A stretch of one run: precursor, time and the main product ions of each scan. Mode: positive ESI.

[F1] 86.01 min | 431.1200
# LARGE (30-100%)
237.174; 319.004; 320.947
# MEDIUM (5-30%)
208.950; 211.017; 311.371; 321.980; 343.121; 413.339
# SMALL (0-5%)
319.986; 375.230; 414.353

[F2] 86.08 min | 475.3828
# LARGE (30-100%)
99.099; 169.115; 281.232; 289.246; 303.194; 307.222; 317.292; 321.246; 415.289; 419.370; 457.428; 458.344
# MEDIUM (5-30%)
149.120; 165.152; 191.243; 223.015; 237.201; 238.112; 261.225; 271.202; 285.338; 329.207; 335.120; 341.361; 345.309; 347.355; 363.265; 418.729; 420.283; 429.429; 433.327; 437.797; 440.131; 445.413; 447.168; 459.427

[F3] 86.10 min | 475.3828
# LARGE (30-100%)
99.084; 140.977; 149.062; 169.129; 289.160; 303.051; 307.103; 317.133; 335.308; 415.215; 457.348; 458.382
# MEDIUM (5-30%)
209.083; 238.110; 239.136; 253.165; 259.210; 277.178; 290.200; 321.217; 329.315; 335.954; 342.265; 345.157; 351.314; 387.440; 402.273; 412.286; 417.254; 418.398; 419.287; 420.312; 431.206; 433.215; 439.368; 440.302

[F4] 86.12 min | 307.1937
# LARGE (30-100%)
149.079; 289.120
# MEDIUM (5-30%)
167.095; 193.195; 250.006; 265.166; 290.189
# SMALL (0-5%)
183.233; 219.120; 223.215; 231.064; 247.189; 251.115; 263.096; 271.326; 275.219

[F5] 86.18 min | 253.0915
# LARGE (30-100%)
192.968; 194.996; 210.971; 235.231
# MEDIUM (5-30%)
59.089; 151.105; 169.072; 175.160; 177.081; 179.131; 197.129; 207.228; 209.203; 217.166; 221.208; 225.274
# SMALL (0-5%)
119.089; 123.124; 137.119; 165.176; 183.141; 193.962

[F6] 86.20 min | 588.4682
# LARGE (30-100%)
128.021; 570.472; 571.401
# MEDIUM (5-30%)
142.056; 156.178; 211.044; 280.147; 291.209; 300.753; 306.241; 306.909; 309.945; 342.186; 349.322; 370.130; 406.187; 418.486; 430.129; 433.223; 449.496; 458.233; 479.662; 487.402; 499.913; 515.302; 524.414; 528.305; 530.338; 536.301; 544.232; 545.645; 552.356; 553.544; 554.487; 561.532; 568.507

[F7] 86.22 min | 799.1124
# LARGE (30-100%)
429.033; 525.492; 544.589; 605.043; 780.697; 781.574
# MEDIUM (5-30%)
181.162; 401.439; 412.337; 425.355; 428.358; 459.441; 524.607; 539.619; 542.462; 545.492; 547.363; 550.333; 557.645; 566.199; 567.861; 569.030; 571.696; 593.400; 595.329; 609.780; 656.572; 657.486; 658.288; 660.763; 699.324; 714.888; 739.620; 742.448; 763.771; 782.246

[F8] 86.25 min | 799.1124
# LARGE (30-100%)
410.824; 429.126; 523.506; 524.484; 539.545; 543.555; 547.379; 553.637; 571.606; 605.288; 661.542; 712.315; 739.463; 780.916; 781.845
# MEDIUM (5-30%)
253.047; 419.265; 430.379; 475.252; 481.237; 521.629; 525.680; 526.443; 531.626; 538.565; 552.708; 625.613; 635.869; 679.476; 693.764; 711.621; 727.445; 741.211; 743.450; 749.255; 751.436

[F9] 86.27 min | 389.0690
# LARGE (30-100%)
371.161; 372.216
# MEDIUM (5-30%)
111.101; 133.040; 137.037; 148.983; 151.156; 191.177; 195.074; 221.087; 231.178; 248.100; 253.139; 256.204; 263.168; 266.949; 275.074; 277.201; 279.178; 304.261; 316.115; 327.258; 328.198; 329.037; 331.188; 346.147; 347.170; 361.236; 370.293
# SMALL (0-5%)
235.271; 255.173; 285.236; 301.102; 362.246; 369.033; 374.275

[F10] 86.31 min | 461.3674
# LARGE (30-100%)
99.097; 141.075; 155.132; 289.121; 303.128; 307.196; 321.238
# MEDIUM (5-30%)
148.971; 443.368
# SMALL (0-5%)
401.097

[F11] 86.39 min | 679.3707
# LARGE (30-100%)
661.556; 662.508
# MEDIUM (5-30%)
222.993; 267.083; 307.173; 318.340; 376.084; 383.081; 385.442; 392.994; 408.407; 431.357; 451.363; 465.207; 472.900; 476.379; 489.282; 548.419; 555.560; 585.433; 586.536; 591.368; 603.343; 619.545; 620.338; 621.529; 623.334; 626.590; 643.461; 644.302; 671.001
# SMALL (0-5%)
353.296; 419.391; 427.468; 460.361; 485.136

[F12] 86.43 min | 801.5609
# LARGE (30-100%)
219.149
# MEDIUM (5-30%)
203.136; 728.353; 784.055; 784.724
# SMALL (0-5%)
783.029

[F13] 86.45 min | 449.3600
# LARGE (30-100%)
85.107; 141.100; 142.143; 289.317; 290.185; 291.174; 308.313; 309.254; 431.427
# MEDIUM (5-30%)
99.105; 143.134; 149.017; 150.025; 288.331; 307.322; 389.262; 432.384
# SMALL (0-5%)
139.986; 236.176; 245.179; 347.293; 361.413; 391.773

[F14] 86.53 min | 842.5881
# LARGE (30-100%)
393.024; 539.795; 566.437; 573.726; 585.611; 591.048; 599.543; 611.697; 614.500; 674.897; 749.929; 779.834; 780.691; 782.674; 795.649; 806.524; 823.950; 824.771; 825.926
# MEDIUM (5-30%)
201.029; 375.159; 379.197; 416.354; 443.799; 501.879; 521.708; 531.593; 547.616; 575.468; 613.728; 633.872; 660.557; 683.054; 778.709; 787.389; 810.875

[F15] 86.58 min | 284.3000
# LARGE (30-100%)
158.103; 249.279; 267.228
# MEDIUM (5-30%)
127.102; 170.065; 224.171; 247.182; 248.193; 256.265; 266.191
# SMALL (0-5%)
136.150; 142.069; 151.151; 153.175; 186.185; 223.144; 252.306; 267.999

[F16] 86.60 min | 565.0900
# LARGE (30-100%)
371.040; 509.207; 547.565
# MEDIUM (5-30%)
253.233; 271.134; 281.271; 282.179; 299.291; 309.365; 310.235; 327.382; 335.244; 453.186; 491.379; 502.568; 546.773; 548.453
# SMALL (0-5%)
195.122; 215.123; 237.285; 255.171; 256.843; 284.317; 313.203; 315.342; 341.217; 349.187; 351.116; 367.157; 392.188; 411.202; 473.456; 477.257; 479.121; 505.439; 533.345

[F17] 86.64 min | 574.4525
# LARGE (30-100%)
128.044; 434.142; 447.396; 556.453; 557.391
# MEDIUM (5-30%)
148.099; 211.094; 222.880; 296.191; 304.281; 311.237; 398.340; 399.375; 402.355; 444.215; 456.245; 459.263; 461.448; 472.496; 474.412; 480.474; 486.542; 500.300; 513.434; 514.306; 515.218; 518.505; 519.289; 523.432; 524.538; 531.339; 532.545; 533.688; 538.153; 539.605; 558.252

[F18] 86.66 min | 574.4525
# LARGE (30-100%)
128.110; 447.422; 556.629; 557.557
# MEDIUM (5-30%)
155.091; 165.144; 271.248; 293.070; 294.995; 307.271; 328.310; 345.162; 373.285; 374.434; 386.209; 398.346; 407.218; 430.402; 433.953; 440.516; 444.518; 445.278; 484.338; 487.404; 499.432; 512.377; 514.677; 515.432; 518.510; 529.445; 531.436; 532.152; 538.458; 539.400; 549.184; 558.406

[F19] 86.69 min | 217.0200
# LARGE (30-100%)
157.043; 158.005; 173.102; 199.171
# MEDIUM (5-30%)
147.071; 155.112; 161.176; 165.195; 175.148; 184.041; 184.922; 189.194
# SMALL (0-5%)
71.038; 105.044; 119.088

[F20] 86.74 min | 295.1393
# LARGE (30-100%)
277.131
# MEDIUM (5-30%)
97.133; 149.082; 183.042; 199.179; 207.248; 209.175; 235.120; 235.991; 237.169; 239.134; 249.211; 253.043; 259.223; 263.209; 267.155; 278.129
# SMALL (0-5%)
151.166; 167.194; 175.191; 211.063; 221.120; 252.214

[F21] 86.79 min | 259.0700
# LARGE (30-100%)
175.154; 217.153; 227.243; 241.137
# MEDIUM (5-30%)
129.099; 133.094; 135.118; 144.131; 147.098; 149.029; 157.194; 163.153; 173.098; 184.170; 187.236; 197.068; 199.199; 200.057; 213.151; 215.247; 219.218; 223.186; 231.195; 242.176; 251.222
# SMALL (0-5%)
115.065; 177.104; 188.017; 191.118; 193.197; 195.074

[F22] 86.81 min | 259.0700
# LARGE (30-100%)
157.132; 199.180; 203.045; 217.072; 227.257; 241.165; 242.143
# MEDIUM (5-30%)
107.082; 113.064; 129.012; 135.086; 145.121; 163.186; 173.081; 189.181; 201.220; 213.205; 215.127; 225.127; 245.170
# SMALL (0-5%)
131.119; 143.166; 161.028; 188.023

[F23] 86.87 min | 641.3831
# LARGE (30-100%)
195.070; 623.513; 624.463
# MEDIUM (5-30%)
249.184; 251.051; 254.271; 283.258; 307.212; 312.315; 341.367; 344.196; 349.348; 353.258; 368.222; 385.461; 393.387; 469.368; 483.460; 509.301; 511.220; 522.643; 527.361; 535.459; 537.350; 542.515; 553.330; 557.355; 559.291; 567.425; 585.453; 586.282; 595.534; 604.550; 613.810; 622.593; 636.033

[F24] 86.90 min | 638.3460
# LARGE (30-100%)
526.189; 582.251
# MEDIUM (5-30%)
311.297; 393.090; 394.094; 525.185; 581.249
# SMALL (0-5%)
283.267; 337.025; 338.028; 470.116

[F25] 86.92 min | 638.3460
# LARGE (30-100%)
582.280
# MEDIUM (5-30%)
581.277; 583.349; 620.723; 621.526

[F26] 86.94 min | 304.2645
# LARGE (30-100%)
268.325; 286.234
# MEDIUM (5-30%)
108.098; 132.899; 135.113; 168.133; 170.219; 209.138; 219.098; 220.990; 223.243; 227.205; 233.201; 242.261; 245.050; 246.966; 248.111; 259.269; 260.079; 261.238; 272.081; 287.233
# SMALL (0-5%)
113.027; 122.079; 138.156; 140.999; 225.102; 244.114

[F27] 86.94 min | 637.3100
# LARGE (30-100%)
525.185; 581.248
# MEDIUM (5-30%)
337.026; 393.090; 637.307
# SMALL (0-5%)
147.118; 469.123

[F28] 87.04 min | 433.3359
# LARGE (30-100%)
85.078; 127.086; 141.089; 275.058; 289.185
# MEDIUM (5-30%)
99.089; 149.002; 288.266; 293.157; 307.275; 320.925; 322.957; 377.218; 415.408; 416.402
# SMALL (0-5%)
167.159; 345.028; 373.348

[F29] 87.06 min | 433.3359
# LARGE (30-100%)
85.074; 127.050; 141.111; 275.090; 289.155
# MEDIUM (5-30%)
99.139; 148.987; 293.150; 307.186; 321.006; 322.996; 377.176; 415.371; 416.355
# SMALL (0-5%)
211.010; 318.952

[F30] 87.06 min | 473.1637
# LARGE (30-100%)
195.038; 237.085
# MEDIUM (5-30%)
116.969; 159.164; 173.985
# SMALL (0-5%)
94.085; 109.888; 121.935; 349.693; 361.906; 390.970; 427.150; 440.727; 440.760; 467.508

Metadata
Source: Mus musculus
Acquired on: LTQ Orbitrap Velos
Preparation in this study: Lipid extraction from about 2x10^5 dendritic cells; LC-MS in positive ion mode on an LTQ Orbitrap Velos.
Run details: time: 4 h; method: lipidomics, positive mode, LTQ Orbitrap Velos; treatment: West Nile virus wild type (WNV-NY); material: dendritic cells
Title: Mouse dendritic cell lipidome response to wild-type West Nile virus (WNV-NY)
